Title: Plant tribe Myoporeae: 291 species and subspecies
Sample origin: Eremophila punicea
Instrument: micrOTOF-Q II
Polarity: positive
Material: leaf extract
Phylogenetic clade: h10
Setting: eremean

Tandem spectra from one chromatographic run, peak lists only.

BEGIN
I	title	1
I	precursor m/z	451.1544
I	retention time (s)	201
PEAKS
<mz>325.1234</mz><i>2.2</i>; <mz>321.0934</mz><i>2.6</i>;
<mz>241.1433</mz><i>8.9</i>; <mz>178.0524</mz><i>2.4</i>;
<mz>177.0542</mz><i>9.2</i>; <mz>149.0971</mz><i>21.5</i>;
<mz>145.0314</mz><i>2.8</i>; <mz>114.0710</mz><i>5.0</i>;
<mz>113.0705</mz><i>100.0</i>; <mz>95.0606</mz><i>12.2</i>
END

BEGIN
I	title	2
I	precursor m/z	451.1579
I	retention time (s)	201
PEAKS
<mz>361.1490</mz><i>2.2</i>; <mz>321.1008</mz><i>2.5</i>;
<mz>242.1473</mz><i>2.1</i>; <mz>241.1416</mz><i>13.6</i>;
<mz>223.1517</mz><i>2.2</i>; <mz>195.0656</mz><i>2.4</i>;
<mz>192.0581</mz><i>2.3</i>; <mz>177.1263</mz><i>2.3</i>;
<mz>177.0580</mz><i>12.5</i>; <mz>149.0963</mz><i>29.1</i>;
<mz>141.0157</mz><i>4.0</i>; <mz>114.0716</mz><i>3.2</i>;
<mz>113.0724</mz><i>100.0</i>; <mz>95.0616</mz><i>11.5</i>
END

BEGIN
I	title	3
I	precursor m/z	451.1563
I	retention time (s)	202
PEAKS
<mz>241.1447</mz><i>9.8</i>; <mz>177.0529</mz><i>10.5</i>;
<mz>149.0968</mz><i>13.4</i>; <mz>114.0733</mz><i>7.4</i>;
<mz>113.0718</mz><i>100.0</i>; <mz>95.0608</mz><i>13.2</i>
END

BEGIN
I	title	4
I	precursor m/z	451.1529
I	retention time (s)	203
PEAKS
<mz>242.1552</mz><i>2.2</i>; <mz>241.1432</mz><i>7.7</i>;
<mz>178.0558</mz><i>3.3</i>; <mz>177.0553</mz><i>15.5</i>;
<mz>149.0977</mz><i>19.8</i>; <mz>141.0234</mz><i>2.3</i>;
<mz>114.0774</mz><i>6.7</i>; <mz>113.0710</mz><i>100.0</i>;
<mz>95.0584</mz><i>8.6</i>
END

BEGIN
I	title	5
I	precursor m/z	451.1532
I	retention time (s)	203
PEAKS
<mz>321.0893</mz><i>2.2</i>; <mz>241.1450</mz><i>7.3</i>;
<mz>177.0533</mz><i>12.5</i>; <mz>150.0992</mz><i>3.1</i>;
<mz>149.0941</mz><i>20.7</i>; <mz>114.0741</mz><i>4.8</i>;
<mz>113.0714</mz><i>100.0</i>; <mz>95.0611</mz><i>9.7</i>
END

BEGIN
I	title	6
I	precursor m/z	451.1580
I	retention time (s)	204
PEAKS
<mz>241.1419</mz><i>9.1</i>; <mz>223.1363</mz><i>2.1</i>;
<mz>177.0610</mz><i>9.4</i>; <mz>167.1049</mz><i>2.1</i>;
<mz>150.0980</mz><i>2.0</i>; <mz>149.0964</mz><i>22.5</i>;
<mz>114.0730</mz><i>6.4</i>; <mz>113.0712</mz><i>100.0</i>;
<mz>95.0601</mz><i>10.1</i>
END

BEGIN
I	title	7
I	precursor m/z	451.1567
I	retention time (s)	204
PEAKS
<mz>241.1418</mz><i>7.5</i>; <mz>177.0554</mz><i>11.7</i>;
<mz>150.0992</mz><i>2.4</i>; <mz>149.0963</mz><i>17.5</i>;
<mz>141.0189</mz><i>2.0</i>; <mz>114.0706</mz><i>7.6</i>;
<mz>113.0712</mz><i>100.0</i>; <mz>95.0606</mz><i>14.7</i>
END

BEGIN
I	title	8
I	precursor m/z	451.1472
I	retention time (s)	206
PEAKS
<mz>321.0949</mz><i>2.3</i>; <mz>241.1407</mz><i>6.2</i>;
<mz>178.0533</mz><i>2.7</i>; <mz>177.0551</mz><i>11.8</i>;
<mz>149.0969</mz><i>15.6</i>; <mz>141.0166</mz><i>2.5</i>;
<mz>114.0756</mz><i>5.3</i>; <mz>113.0712</mz><i>100.0</i>;
<mz>95.0599</mz><i>16.8</i>
END

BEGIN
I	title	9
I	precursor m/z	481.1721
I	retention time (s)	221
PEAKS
<mz>479.3565</mz><i>5.1</i>; <mz>250.0931</mz><i>4.3</i>;
<mz>208.0656</mz><i>5.3</i>; <mz>207.0594</mz><i>16.0</i>;
<mz>114.0705</mz><i>8.4</i>; <mz>113.0713</mz><i>100.0</i>;
<mz>95.0611</mz><i>7.9</i>
END

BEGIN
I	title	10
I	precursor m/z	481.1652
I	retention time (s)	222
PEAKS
<mz>319.1328</mz><i>3.1</i>; <mz>207.0693</mz><i>11.3</i>;
<mz>127.0285</mz><i>3.1</i>; <mz>114.0722</mz><i>11.0</i>;
<mz>113.0707</mz><i>100.0</i>; <mz>95.0607</mz><i>15.0</i>
END

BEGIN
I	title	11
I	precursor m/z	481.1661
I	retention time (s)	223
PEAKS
<mz>309.0926</mz><i>4.4</i>; <mz>208.0736</mz><i>3.1</i>;
<mz>207.0630</mz><i>11.5</i>; <mz>194.0128</mz><i>3.4</i>;
<mz>114.0757</mz><i>8.2</i>; <mz>113.0723</mz><i>100.0</i>;
<mz>95.0603</mz><i>11.0</i>; <mz>89.0434</mz><i>2.7</i>
END

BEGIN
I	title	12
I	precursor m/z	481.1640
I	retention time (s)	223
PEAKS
<mz>259.9852</mz><i>2.1</i>; <mz>207.0651</mz><i>11.5</i>;
<mz>177.0512</mz><i>2.5</i>; <mz>145.1104</mz><i>2.2</i>;
<mz>115.0377</mz><i>2.1</i>; <mz>114.0752</mz><i>6.3</i>;
<mz>113.0705</mz><i>100.0</i>; <mz>96.0589</mz><i>5.5</i>;
<mz>95.0608</mz><i>11.4</i>
END

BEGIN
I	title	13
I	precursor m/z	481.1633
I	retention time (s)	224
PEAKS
<mz>297.1220</mz><i>2.2</i>; <mz>207.0677</mz><i>8.6</i>;
<mz>114.0736</mz><i>10.7</i>; <mz>113.0709</mz><i>100.0</i>;
<mz>95.0616</mz><i>10.4</i>
END

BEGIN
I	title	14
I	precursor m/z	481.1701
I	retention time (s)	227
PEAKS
<mz>208.0668</mz><i>2.2</i>; <mz>207.0680</mz><i>11.1</i>;
<mz>114.0705</mz><i>3.7</i>; <mz>113.0704</mz><i>100.0</i>;
<mz>95.0613</mz><i>11.5</i>
END

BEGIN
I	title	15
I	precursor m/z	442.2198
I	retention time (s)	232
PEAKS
<mz>177.0535</mz><i>12.5</i>; <mz>145.0447</mz><i>7.7</i>;
<mz>133.0486</mz><i>9.3</i>; <mz>132.1097</mz><i>16.2</i>;
<mz>131.1062</mz><i>100.0</i>; <mz>127.0378</mz><i>5.5</i>;
<mz>115.0401</mz><i>12.8</i>; <mz>113.0980</mz><i>17.1</i>;
<mz>97.0247</mz><i>11.2</i>; <mz>85.0637</mz><i>7.7</i>;
<mz>73.0282</mz><i>16.6</i>
END

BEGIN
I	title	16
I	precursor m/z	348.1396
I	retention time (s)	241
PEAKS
<mz>277.1186</mz><i>7.2</i>; <mz>241.0893</mz><i>8.4</i>;
<mz>199.0785</mz><i>7.3</i>; <mz>196.1040</mz><i>17.6</i>;
<mz>195.1031</mz><i>100.0</i>; <mz>189.0997</mz><i>7.6</i>;
<mz>178.0943</mz><i>7.7</i>; <mz>177.0930</mz><i>45.3</i>;
<mz>159.0738</mz><i>21.6</i>; <mz>149.0958</mz><i>26.2</i>;
<mz>121.1025</mz><i>8.7</i>; <mz>109.0606</mz><i>7.6</i>;
<mz>85.0655</mz><i>21.4</i>; <mz>81.0828</mz><i>7.0</i>
END

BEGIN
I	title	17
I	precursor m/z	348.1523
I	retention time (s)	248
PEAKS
<mz>277.1073</mz><i>14.1</i>; <mz>237.0999</mz><i>9.2</i>;
<mz>235.0914</mz><i>10.7</i>; <mz>207.1033</mz><i>11.9</i>;
<mz>196.1068</mz><i>17.6</i>; <mz>195.1003</mz><i>100.0</i>;
<mz>185.1033</mz><i>9.1</i>; <mz>177.0966</mz><i>44.6</i>;
<mz>159.0762</mz><i>19.0</i>; <mz>149.0953</mz><i>27.9</i>;
<mz>137.0573</mz><i>9.2</i>; <mz>131.0840</mz><i>14.1</i>;
<mz>86.0754</mz><i>9.0</i>; <mz>85.0650</mz><i>22.4</i>
END

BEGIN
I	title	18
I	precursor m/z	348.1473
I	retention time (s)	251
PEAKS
<mz>277.1079</mz><i>17.5</i>; <mz>237.1146</mz><i>12.2</i>;
<mz>235.0971</mz><i>17.3</i>; <mz>231.0919</mz><i>10.0</i>;
<mz>207.0932</mz><i>7.4</i>; <mz>196.1003</mz><i>13.4</i>;
<mz>195.1018</mz><i>100.0</i>; <mz>177.0895</mz><i>57.2</i>;
<mz>159.0809</mz><i>14.9</i>; <mz>149.0963</mz><i>21.8</i>;
<mz>131.0852</mz><i>9.0</i>; <mz>121.0995</mz><i>7.5</i>;
<mz>97.0533</mz><i>7.2</i>; <mz>85.0644</mz><i>25.1</i>
END

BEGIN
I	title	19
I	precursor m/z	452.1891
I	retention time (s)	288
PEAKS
<mz>325.1249</mz><i>4.3</i>; <mz>318.0843</mz><i>4.8</i>;
<mz>241.1409</mz><i>32.1</i>; <mz>232.0838</mz><i>4.7</i>;
<mz>223.1575</mz><i>4.5</i>; <mz>174.0466</mz><i>5.0</i>;
<mz>167.1510</mz><i>5.9</i>; <mz>167.1066</mz><i>3.8</i>;
<mz>163.0377</mz><i>4.6</i>; <mz>150.1034</mz><i>12.6</i>;
<mz>149.0953</mz><i>100.0</i>; <mz>141.0117</mz><i>7.7</i>;
<mz>103.0331</mz><i>5.2</i>
END

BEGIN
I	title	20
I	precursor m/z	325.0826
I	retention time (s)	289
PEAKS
<mz>227.0948</mz><i>5.5</i>; <mz>181.0802</mz><i>6.3</i>;
<mz>167.0733</mz><i>18.7</i>; <mz>164.0448</mz><i>7.4</i>;
<mz>163.0378</mz><i>100.0</i>; <mz>149.1553</mz><i>6.0</i>;
<mz>149.0981</mz><i>22.7</i>; <mz>145.0280</mz><i>9.0</i>;
<mz>135.0464</mz><i>8.2</i>; <mz>123.0413</mz><i>6.6</i>;
<mz>121.0949</mz><i>8.0</i>; <mz>117.0448</mz><i>7.4</i>;
<mz>97.0285</mz><i>6.0</i>; <mz>71.0169</mz><i>6.1</i>
END

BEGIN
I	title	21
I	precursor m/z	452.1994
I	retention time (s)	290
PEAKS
<mz>325.1805</mz><i>5.4</i>; <mz>325.1318</mz><i>5.0</i>;
<mz>303.0412</mz><i>3.6</i>; <mz>242.1453</mz><i>6.0</i>;
<mz>241.1451</mz><i>30.5</i>; <mz>223.1394</mz><i>9.7</i>;
<mz>177.1274</mz><i>4.0</i>; <mz>168.1075</mz><i>3.5</i>;
<mz>167.1100</mz><i>9.9</i>; <mz>150.1004</mz><i>11.9</i>;
<mz>149.0958</mz><i>100.0</i>; <mz>141.0188</mz><i>10.3</i>;
<mz>81.0686</mz><i>3.4</i>
END

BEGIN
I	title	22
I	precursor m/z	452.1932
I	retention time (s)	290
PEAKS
<mz>329.1581</mz><i>5.7</i>; <mz>325.2154</mz><i>6.0</i>;
<mz>325.1273</mz><i>8.3</i>; <mz>242.1447</mz><i>11.1</i>;
<mz>241.1435</mz><i>60.4</i>; <mz>167.1133</mz><i>7.3</i>;
<mz>150.0970</mz><i>14.1</i>; <mz>149.0972</mz><i>100.0</i>;
<mz>141.0174</mz><i>8.5</i>; <mz>121.0994</mz><i>5.3</i>;
<mz>113.0206</mz><i>8.3</i>; <mz>107.0536</mz><i>5.2</i>;
<mz>81.0695</mz><i>6.0</i>; <mz>79.0542</mz><i>5.6</i>
END

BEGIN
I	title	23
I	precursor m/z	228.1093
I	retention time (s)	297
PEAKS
<mz>193.0851</mz><i>46.6</i>; <mz>175.0769</mz><i>62.5</i>;
<mz>165.0917</mz><i>34.5</i>; <mz>147.0810</mz><i>71.2</i>;
<mz>137.0941</mz><i>9.5</i>; <mz>119.0848</mz><i>56.6</i>;
<mz>109.1039</mz><i>21.9</i>; <mz>105.0677</mz><i>10.1</i>;
<mz>99.0419</mz><i>11.0</i>; <mz>97.0636</mz><i>25.4</i>;
<mz>97.0288</mz><i>100.0</i>; <mz>96.0550</mz><i>12.4</i>;
<mz>95.0489</mz><i>30.6</i>; <mz>91.0539</mz><i>36.1</i>
END

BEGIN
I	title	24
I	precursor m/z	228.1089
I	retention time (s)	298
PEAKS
<mz>193.0829</mz><i>52.7</i>; <mz>175.0784</mz><i>44.9</i>;
<mz>165.0907</mz><i>29.4</i>; <mz>148.0822</mz><i>12.8</i>;
<mz>147.0822</mz><i>79.2</i>; <mz>137.0960</mz><i>15.0</i>;
<mz>119.0854</mz><i>63.1</i>; <mz>109.1014</mz><i>29.1</i>;
<mz>105.0681</mz><i>18.0</i>; <mz>97.0649</mz><i>22.0</i>;
<mz>97.0286</mz><i>100.0</i>; <mz>95.0485</mz><i>35.3</i>;
<mz>93.0700</mz><i>10.0</i>; <mz>91.0546</mz><i>44.7</i>
END

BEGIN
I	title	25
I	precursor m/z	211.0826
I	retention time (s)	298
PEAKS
<mz>193.0825</mz><i>9.5</i>; <mz>175.0762</mz><i>12.1</i>;
<mz>147.0818</mz><i>49.1</i>; <mz>120.0901</mz><i>9.1</i>;
<mz>119.0856</mz><i>78.3</i>; <mz>109.1002</mz><i>20.3</i>;
<mz>105.0712</mz><i>14.1</i>; <mz>97.0651</mz><i>13.4</i>;
<mz>97.0282</mz><i>100.0</i>; <mz>95.0853</mz><i>8.5</i>;
<mz>95.0493</mz><i>13.3</i>; <mz>91.0544</mz><i>52.3</i>;
<mz>79.0511</mz><i>7.3</i>; <mz>69.0334</mz><i>14.0</i>
END

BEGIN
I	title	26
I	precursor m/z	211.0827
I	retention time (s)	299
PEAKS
<mz>175.0766</mz><i>10.7</i>; <mz>147.0817</mz><i>57.8</i>;
<mz>133.0694</mz><i>10.2</i>; <mz>132.0533</mz><i>8.0</i>;
<mz>119.0852</mz><i>66.3</i>; <mz>109.1007</mz><i>29.2</i>;
<mz>105.0714</mz><i>17.8</i>; <mz>97.0628</mz><i>27.0</i>;
<mz>97.0293</mz><i>100.0</i>; <mz>95.0520</mz><i>8.4</i>;
<mz>92.0588</mz><i>9.4</i>; <mz>91.0555</mz><i>46.9</i>;
<mz>69.0340</mz><i>8.0</i>; <mz>67.0533</mz><i>18.5</i>
END

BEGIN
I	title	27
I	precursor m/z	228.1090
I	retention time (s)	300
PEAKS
<mz>193.0880</mz><i>28.1</i>; <mz>175.0757</mz><i>31.5</i>;
<mz>165.0905</mz><i>18.9</i>; <mz>147.0799</mz><i>80.9</i>;
<mz>137.0974</mz><i>9.7</i>; <mz>119.0857</mz><i>71.8</i>;
<mz>109.1019</mz><i>37.2</i>; <mz>105.0716</mz><i>16.0</i>;
<mz>99.0440</mz><i>16.2</i>; <mz>97.0659</mz><i>23.0</i>;
<mz>97.0283</mz><i>100.0</i>; <mz>96.0561</mz><i>11.9</i>;
<mz>95.0498</mz><i>24.1</i>; <mz>91.0542</mz><i>38.9</i>
END

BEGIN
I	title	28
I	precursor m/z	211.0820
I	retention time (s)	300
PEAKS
<mz>175.0764</mz><i>19.4</i>; <mz>165.0917</mz><i>7.9</i>;
<mz>147.0813</mz><i>51.4</i>; <mz>119.0856</mz><i>72.7</i>;
<mz>117.0685</mz><i>7.3</i>; <mz>109.1016</mz><i>21.1</i>;
<mz>105.0688</mz><i>19.4</i>; <mz>97.0644</mz><i>16.8</i>;
<mz>97.0283</mz><i>100.0</i>; <mz>95.0847</mz><i>11.1</i>;
<mz>95.0496</mz><i>11.5</i>; <mz>91.0542</mz><i>55.4</i>;
<mz>69.0340</mz><i>9.7</i>; <mz>67.0550</mz><i>14.1</i>
END

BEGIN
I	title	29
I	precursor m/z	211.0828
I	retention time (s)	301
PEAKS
<mz>175.0768</mz><i>9.8</i>; <mz>147.0803</mz><i>46.4</i>;
<mz>129.0705</mz><i>9.5</i>; <mz>119.0857</mz><i>63.4</i>;
<mz>117.0679</mz><i>10.2</i>; <mz>109.1008</mz><i>14.1</i>;
<mz>105.0699</mz><i>19.4</i>; <mz>97.0650</mz><i>13.9</i>;
<mz>97.0288</mz><i>100.0</i>; <mz>95.0488</mz><i>15.8</i>;
<mz>93.0694</mz><i>12.1</i>; <mz>92.0581</mz><i>11.6</i>;
<mz>91.0538</mz><i>70.2</i>; <mz>67.0541</mz><i>10.0</i>
END

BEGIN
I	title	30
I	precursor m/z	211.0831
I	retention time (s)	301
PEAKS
<mz>175.0768</mz><i>21.6</i>; <mz>147.0828</mz><i>67.0</i>;
<mz>119.0854</mz><i>86.9</i>; <mz>117.0708</mz><i>16.8</i>;
<mz>109.1017</mz><i>20.2</i>; <mz>105.0696</mz><i>21.6</i>;
<mz>97.0609</mz><i>23.9</i>; <mz>97.0279</mz><i>100.0</i>;
<mz>96.0576</mz><i>9.8</i>; <mz>95.0497</mz><i>17.5</i>;
<mz>93.0727</mz><i>13.5</i>; <mz>91.0532</mz><i>68.1</i>;
<mz>79.0535</mz><i>13.5</i>; <mz>69.0326</mz><i>13.8</i>
END
